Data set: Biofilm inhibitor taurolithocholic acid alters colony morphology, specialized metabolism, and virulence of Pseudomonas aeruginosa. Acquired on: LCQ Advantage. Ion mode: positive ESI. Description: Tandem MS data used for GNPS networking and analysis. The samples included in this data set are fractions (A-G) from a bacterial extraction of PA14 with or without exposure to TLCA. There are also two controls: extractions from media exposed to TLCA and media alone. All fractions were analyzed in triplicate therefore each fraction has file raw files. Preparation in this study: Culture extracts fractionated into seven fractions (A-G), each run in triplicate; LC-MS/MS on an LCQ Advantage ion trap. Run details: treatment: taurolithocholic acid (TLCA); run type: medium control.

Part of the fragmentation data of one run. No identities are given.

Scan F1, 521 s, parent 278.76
strong (>30%): 278.90 204.50 166.63 148.79 260.46
medium (5-30%): 277.09 250.89 218.64 209.91 122.65 243.07 252.49 203.36 140.88

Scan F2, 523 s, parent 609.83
strong (>30%): 354.75
medium (5-30%): 298.51 284.60 372.25 238.52 370.72 576.56 609.81
weak (<5%): 386.61

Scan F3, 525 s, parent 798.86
strong (>30%): 737.79 666.93 425.56 668.79
medium (5-30%): 790.32 723.10 682.11 325.86 426.20 754.04 611.43 766.94 590.88 428.89

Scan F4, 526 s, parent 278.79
strong (>30%): 166.65 204.56 148.81
medium (5-30%): 260.77 278.88 203.90 220.98 180.66 194.33 120.81 107.53 232.84 96.70 142.70

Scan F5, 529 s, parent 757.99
strong (>30%): 298.46 502.69 428.70
medium (5-30%): 358.33 354.66 297.58 282.51 414.81
weak (<5%): 266.70 372.37 238.56 740.48 284.74 312.51

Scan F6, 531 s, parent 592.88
strong (>30%): 592.91 420.70 464.89 434.16 301.03
medium (5-30%): 564.18 505.57 583.99 516.53 276.06 476.26 438.93 574.83 404.68

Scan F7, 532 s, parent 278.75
strong (>30%): 166.63 278.98 204.61
medium (5-30%): 148.91 260.77 202.94 237.66 215.50 243.02 232.44 218.94 134.64 266.56 146.52

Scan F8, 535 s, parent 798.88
strong (>30%): 738.96 474.50
medium (5-30%): 798.71 457.67 608.38 658.23 584.81 737.52 491.65 516.52 515.73 686.57
weak (<5%): 589.73

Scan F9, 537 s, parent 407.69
strong (>30%): 278.64 388.82 276.55 260.42 149.03 391.00 408.04 308.39 349.65
medium (5-30%): 310.94 279.63 393.33 323.54 290.89

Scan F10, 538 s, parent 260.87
strong (>30%): 260.88
medium (5-30%): 242.67 224.60 232.90
weak (<5%): 135.82 213.00 182.74 162.87 243.51 241.81 231.23 196.12 203.57 168.38

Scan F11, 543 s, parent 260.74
strong (>30%): 260.89
medium (5-30%): 242.67 135.70 232.81 196.51
weak (<5%): 182.16 224.05 245.62 224.77 168.65 228.26 184.68 241.72 201.65

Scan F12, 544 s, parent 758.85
strong (>30%): 298.46 502.70 299.53 428.68 358.51
medium (5-30%): 503.69 429.67 266.67 354.83 297.66 282.80 359.34 740.44 414.74

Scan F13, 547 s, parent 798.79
strong (>30%): 590.70 570.63 589.69 703.44 502.82 516.58 726.96 382.97 702.80 707.87
medium (5-30%): 266.57 722.21 760.69 627.09

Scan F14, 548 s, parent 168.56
strong (>30%): 150.67 108.74 168.79
medium (5-30%): 122.76 140.66 126.48
weak (<5%): 112.95 149.97 110.79 69.92 85.60 148.75 144.44 151.51

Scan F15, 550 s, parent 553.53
strong (>30%): 325.89
medium (5-30%): 324.85 372.18 445.79 435.90 488.08 453.17 441.02 411.16 451.99 519.76 505.99
weak (<5%): 506.78 439.17

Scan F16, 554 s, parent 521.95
strong (>30%): 409.66 395.53
medium (5-30%): 521.78 350.47 407.29 409.01 351.24 394.64 390.74 505.99 333.47
weak (<5%): 299.80 297.52 365.65

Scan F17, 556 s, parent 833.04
strong (>30%): 354.73 284.58 814.54
medium (5-30%): 428.68 268.77 503.53 298.77 502.70 429.75 297.91 299.69 355.78 823.83 371.96

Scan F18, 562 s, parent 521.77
strong (>30%): 409.64 395.53
medium (5-30%): 350.94 297.73 365.54 333.67 394.80 239.41 351.62
weak (<5%): 349.87 298.64 408.76 521.97 283.37

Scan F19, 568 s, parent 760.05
strong (>30%): 298.54 503.74 502.71 299.58
medium (5-30%): 428.83 504.70 358.48 429.83 300.50 430.71 741.50 313.58 360.42 354.62

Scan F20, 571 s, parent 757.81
strong (>30%): 298.50 502.69 428.76
medium (5-30%): 358.40 266.86 282.49 354.76 414.75
weak (<5%): 297.07 297.75 280.90 268.92 344.40 324.91

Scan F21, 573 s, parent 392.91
strong (>30%): 279.70 148.88 166.64 149.83 278.64 261.58
medium (5-30%): 167.70 260.15 260.90 280.73 112.45 150.81
weak (<5%): 168.63 348.93

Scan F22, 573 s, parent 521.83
strong (>30%): 409.62 395.53
medium (5-30%): 297.64 239.56 521.82 333.53 505.49
weak (<5%): 300.49 337.29 350.85 349.74 394.64 221.57 365.44

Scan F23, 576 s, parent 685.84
strong (>30%): 429.80 428.82 430.77
medium (5-30%): 360.52 359.42 358.55 355.73 354.90 445.72
weak (<5%): 685.91 386.60 428.12 356.76 447.52

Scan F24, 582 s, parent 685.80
strong (>30%): 429.79 428.80
medium (5-30%): 430.78 358.53 354.95 359.64 667.68 355.87 360.57
weak (<5%): 356.87 684.08 666.90

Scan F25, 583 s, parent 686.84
strong (>30%): 430.75 428.78 429.80
medium (5-30%): 360.44 431.76 358.32 356.76 359.42 354.78 355.84
weak (<5%): 446.83 240.40 285.67 284.55

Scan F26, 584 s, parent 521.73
strong (>30%): 409.61 395.51
medium (5-30%): 351.21 297.56 365.28 298.59 504.47
weak (<5%): 521.83 300.28 305.28 283.51 394.67 349.88 333.51

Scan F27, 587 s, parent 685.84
strong (>30%): 429.79 428.78 430.75
medium (5-30%): 358.39 360.46 359.50 354.81 445.83 355.85 667.48 356.87
weak (<5%): 685.62 684.11 427.99

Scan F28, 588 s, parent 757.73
strong (>30%): 298.44 502.72 428.74
medium (5-30%): 358.41 414.66 282.57 266.63 354.67
weak (<5%): 312.63 502.08 344.61 324.98 357.46 280.87

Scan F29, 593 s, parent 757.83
strong (>30%): 298.49 502.61 428.70
medium (5-30%): 358.42 282.40 297.36 266.64 354.94 414.83 268.77
weak (<5%): 280.85 324.99 356.65 660.37

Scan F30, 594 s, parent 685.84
strong (>30%): 429.79 428.79 430.75
medium (5-30%): 358.51 359.46 354.85 360.54 355.87 667.56 298.55
weak (<5%): 445.89 356.72 462.35 684.07

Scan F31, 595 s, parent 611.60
strong (>30%): 355.76 354.75
medium (5-30%): 593.63 371.76 298.51 284.56 370.67
weak (<5%): 285.64 239.47 577.46 387.70 238.21 220.89

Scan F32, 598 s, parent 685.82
strong (>30%): 429.78 428.79
medium (5-30%): 430.77 358.48 359.47 354.75 355.81 360.42
weak (<5%): 284.57 298.49 667.48 285.66 445.77

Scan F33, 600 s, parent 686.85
strong (>30%): 430.76 429.76
medium (5-30%): 428.78 431.72 358.47 360.51 359.60 356.73 354.84
weak (<5%): 668.48 361.52 298.44 370.67 355.84

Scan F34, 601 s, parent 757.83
strong (>30%): 298.44 502.73
medium (5-30%): 428.76 358.45 282.52 266.79 357.69 280.89
weak (<5%): 312.52 354.83 324.99 414.74 284.60 238.29

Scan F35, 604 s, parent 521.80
strong (>30%): 409.59
medium (5-30%): 395.54 350.69 504.73 300.60 297.47 351.43 408.82 365.58 521.70
weak (<5%): 298.41 462.46 333.83 390.18

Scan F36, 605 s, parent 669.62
strong (>30%): 605.19 653.31 451.28 615.46 633.56 552.17
medium (5-30%): 226.87 608.03 399.68 479.05

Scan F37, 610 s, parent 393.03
strong (>30%): 279.67 148.85 149.84 278.65
medium (5-30%): 260.43 261.44 166.62 280.75 167.70 150.91 168.76
weak (<5%): 259.20 113.48 262.43

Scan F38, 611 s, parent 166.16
strong (>30%): 165.78 119.79
medium (5-30%): 148.62 120.85
weak (<5%): 138.85 147.55 149.70 96.80 133.58 74.68 130.86 106.90

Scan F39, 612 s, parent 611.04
strong (>30%): 355.78 354.77 610.80
medium (5-30%): 298.21 284.57 299.54 372.01 373.40 239.62 238.42 285.66 386.38 577.60 370.95

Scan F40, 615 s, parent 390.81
strong (>30%): 148.87 278.62 166.60
medium (5-30%): 260.27
weak (<5%): 112.47

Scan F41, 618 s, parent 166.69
strong (>30%): 166.84 119.82 148.66
medium (5-30%): 120.85 138.87 164.91 137.97
weak (<5%): 106.66 83.92 163.01 96.95

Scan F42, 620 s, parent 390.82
strong (>30%): 148.87 278.66 166.65
medium (5-30%): 260.35
weak (<5%): 112.56 258.99 277.90 162.78

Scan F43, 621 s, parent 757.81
strong (>30%): 298.46 502.59 358.36 428.70
medium (5-30%): 414.77 282.41 354.79 266.86 284.32 312.60 268.77 372.26 238.56
weak (<5%): 280.89

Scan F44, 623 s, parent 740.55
strong (>30%): 696.89 521.38 723.09 409.06 724.00
medium (5-30%): 706.14 351.93 512.03 683.05 581.90 548.50 680.51 594.10 609.87

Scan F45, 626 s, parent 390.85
strong (>30%): 148.86 278.67 166.64
medium (5-30%): 260.29
weak (<5%): 112.57 277.66

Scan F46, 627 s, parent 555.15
strong (>30%): 325.96 371.61 554.95 535.86 519.93 499.24 503.39 530.30
medium (5-30%): 326.94 537.72 196.82 448.96 524.71 394.79

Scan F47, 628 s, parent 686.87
strong (>30%): 430.77 429.81 428.80
medium (5-30%): 431.78 358.39 360.57 356.91 359.48 668.64 354.80
weak (<5%): 355.89 361.50 373.30

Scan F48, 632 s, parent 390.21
strong (>30%): 390.13 360.90 273.85 243.20
medium (5-30%): 278.47 256.93 373.37 321.63 388.06 166.44 370.73 226.00 358.20 296.33

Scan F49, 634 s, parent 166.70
strong (>30%): 166.80 119.88 120.82 148.71
medium (5-30%): 164.93 83.55
weak (<5%): 119.16 137.01

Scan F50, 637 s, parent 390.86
strong (>30%): 148.87 278.66 166.62
medium (5-30%): 260.36 112.49
weak (<5%): 259.56 358.38

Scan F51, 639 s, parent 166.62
strong (>30%): 166.83 119.80 148.71 120.83
medium (5-30%): 138.66
weak (<5%): 130.94 119.07 122.84 121.88

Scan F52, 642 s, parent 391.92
strong (>30%): 278.64 148.86 260.31 166.64
medium (5-30%): 112.50
weak (<5%): 277.60 258.90

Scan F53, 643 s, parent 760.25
strong (>30%): 298.50 504.73 503.77 300.47 502.71 429.71
medium (5-30%): 430.78 299.56 428.68 759.86 358.49 359.41 360.54 282.46

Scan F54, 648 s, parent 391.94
strong (>30%): 278.65 148.88 260.42 166.69
medium (5-30%): 259.71
weak (<5%): 278.00 112.53 149.71 279.69 277.00

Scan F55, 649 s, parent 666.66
strong (>30%): 666.94 503.87
medium (5-30%): 592.80 539.48 447.23 620.23 371.10 512.77 657.23 397.50
weak (<5%): 649.07 657.95

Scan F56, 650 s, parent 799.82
strong (>30%): 749.49 739.36 800.22 708.79 648.77 731.97 590.61 517.55 292.75 491.10
medium (5-30%): 650.86 297.72 571.39 429.10

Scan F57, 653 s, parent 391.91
strong (>30%): 278.63 148.86 260.35 166.68
medium (5-30%): 112.53
weak (<5%): 277.77 166.01 149.98 259.17 258.27 279.58 261.25

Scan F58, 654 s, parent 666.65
strong (>30%): 657.37 534.46 605.23 375.80 463.62 509.22
medium (5-30%): 636.01 445.17 325.68 578.64 492.21 351.93 531.14 560.85

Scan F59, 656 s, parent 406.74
strong (>30%): 388.66 166.74 348.53 377.84 164.97 370.63 294.72 359.56 387.44 279.65 165.70 277.69
medium (5-30%): 369.76 257.56

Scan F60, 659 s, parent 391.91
strong (>30%): 278.67 148.86 260.31 166.70
weak (<5%): 112.68 277.95 279.64 259.42 261.54 390.29

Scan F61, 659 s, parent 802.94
strong (>30%): 534.24 738.17 587.28 769.89 377.18 580.00 803.11 685.77 452.89 328.90 429.39 312.25 592.84 316.06

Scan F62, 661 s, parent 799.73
strong (>30%): 636.11 645.49 590.80 668.12 576.68 657.84 785.87 566.68 368.74 737.83
medium (5-30%): 581.45 724.06 424.36 709.04

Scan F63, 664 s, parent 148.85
strong (>30%): 148.87
medium (5-30%): 130.69
weak (<5%): 101.76 116.40 100.38 119.87 106.65 72.77 120.92 70.74 92.67 111.70

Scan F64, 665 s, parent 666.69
strong (>30%): 443.85 647.85 619.77 423.82 522.58
medium (5-30%): 637.45 622.75 398.67 656.91 553.46 658.28 609.18

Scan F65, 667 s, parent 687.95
strong (>30%): 430.82 431.79 429.83
medium (5-30%): 432.85 359.45 358.25 428.82 687.93 361.22 356.79 463.39 669.70 360.32 446.78

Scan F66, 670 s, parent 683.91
strong (>30%): 428.74 358.38
medium (5-30%): 354.69 683.86
weak (<5%): 284.44 386.35 238.62

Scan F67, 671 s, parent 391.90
strong (>30%): 278.63 148.83 260.37 166.65
medium (5-30%): 112.62
weak (<5%): 259.29 277.62

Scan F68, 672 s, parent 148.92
strong (>30%): 148.80
weak (<5%): 72.71 104.87 120.74 134.34 121.81 131.46 101.64 102.71 106.78 130.55 119.86

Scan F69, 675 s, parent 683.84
strong (>30%): 428.73 358.45
medium (5-30%): 354.77
weak (<5%): 683.70 444.81 372.55 284.58 370.81 298.64

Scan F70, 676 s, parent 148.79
strong (>30%): 148.87
medium (5-30%): 130.72 120.96
weak (<5%): 72.74 129.57 105.61 100.40 87.80 106.84 59.68 134.20

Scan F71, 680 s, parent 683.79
strong (>30%): 428.72 358.45
medium (5-30%): 354.83 683.79
weak (<5%): 370.87 337.71 341.27 284.15

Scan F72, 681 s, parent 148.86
strong (>30%): 148.84
weak (<5%): 116.55 138.79 130.78 131.50 137.91

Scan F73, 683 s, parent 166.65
strong (>30%): 166.84 148.71
medium (5-30%): 119.92 120.74 104.76 149.67 138.71 162.71
weak (<5%): 122.82 68.59 134.60 83.64 98.88 96.76

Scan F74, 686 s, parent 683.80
strong (>30%): 428.77 358.31
medium (5-30%): 354.83
weak (<5%): 662.18 268.82 460.43 298.22 683.86 369.00 545.65

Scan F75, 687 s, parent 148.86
strong (>30%): 148.88
medium (5-30%): 130.75
weak (<5%): 120.75 104.81 106.89 130.12 133.95 72.66 131.76 116.68 71.48 128.99

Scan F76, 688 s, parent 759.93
strong (>30%): 298.44 503.79 502.79 428.74 299.58 429.79
medium (5-30%): 358.34 504.79 300.54 280.95 282.70 741.51 359.41 430.81

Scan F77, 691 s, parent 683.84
strong (>30%): 428.74 358.37
medium (5-30%): 354.73 284.33
weak (<5%): 414.73 683.78 386.44 372.16 650.49

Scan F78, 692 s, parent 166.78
strong (>30%): 166.86 148.71
medium (5-30%): 138.96 120.96
weak (<5%): 149.79 165.08 119.83 108.60 106.74 123.14 83.69 152.37 124.76 134.58

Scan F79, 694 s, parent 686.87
strong (>30%): 430.78 428.80 429.80
medium (5-30%): 431.68 358.39 356.80 685.09 359.64 360.66 446.76 354.87
weak (<5%): 668.55 447.48 355.81

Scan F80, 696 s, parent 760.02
strong (>30%): 298.50 503.75 299.59 502.77
medium (5-30%): 358.51 504.68 429.74 428.84 300.54 741.56 430.78 359.56 266.88 281.09

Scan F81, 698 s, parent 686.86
strong (>30%): 430.75 428.78 429.81
medium (5-30%): 431.75 360.50 358.63 668.68 359.50 354.75 356.78
weak (<5%): 446.92 361.56 357.98 372.84

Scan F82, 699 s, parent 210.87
strong (>30%): 210.82 192.63 148.84
medium (5-30%): 166.89 182.66 174.80 194.70 193.72 168.39 191.80
weak (<5%): 140.74 122.72 150.84 146.72

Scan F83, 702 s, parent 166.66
strong (>30%): 166.87 148.71
medium (5-30%): 138.87 124.68 120.89 119.92
weak (<5%): 94.40 106.76 152.52 108.70 122.78 104.94 110.72 59.68

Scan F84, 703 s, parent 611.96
strong (>30%): 356.76 354.81 355.75
medium (5-30%): 611.75 373.94 300.48 284.73 594.56 298.59 387.63 286.37 388.49 372.18 386.00

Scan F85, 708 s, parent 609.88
strong (>30%): 354.74
medium (5-30%): 298.54 284.62 609.77 386.41 370.58 238.54 372.55 268.81 371.87
weak (<5%): 576.78 414.63

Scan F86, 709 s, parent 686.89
strong (>30%): 430.76 429.85 428.83
medium (5-30%): 431.78 358.47 356.75 360.46 359.51 354.81 446.70 355.82
weak (<5%): 668.60 298.52 372.33

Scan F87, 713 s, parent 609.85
strong (>30%): 354.74
medium (5-30%): 284.61 298.45 609.70 370.61 238.49
weak (<5%): 576.69 372.60 386.47 371.99

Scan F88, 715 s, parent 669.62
strong (>30%): 482.71 509.68 604.72 400.26 625.78 544.03 460.26 636.09 597.07
medium (5-30%): 627.59 440.66 588.77 660.23 516.79

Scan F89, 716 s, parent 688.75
strong (>30%): 430.81 432.74
medium (5-30%): 431.80 429.82 360.59 356.85 428.77 361.37 359.55 448.64
weak (<5%): 388.88 299.64 433.86 362.31

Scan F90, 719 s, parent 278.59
strong (>30%): 204.48 278.91 260.85 166.61 148.74
medium (5-30%): 250.33 242.61 138.52 92.77 222.86 221.37 236.74 173.05 112.19

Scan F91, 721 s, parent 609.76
strong (>30%): 354.74
medium (5-30%): 284.67 298.63 238.46 386.36 370.73 372.22
weak (<5%): 609.77 414.80 268.83 576.68 297.93 488.71
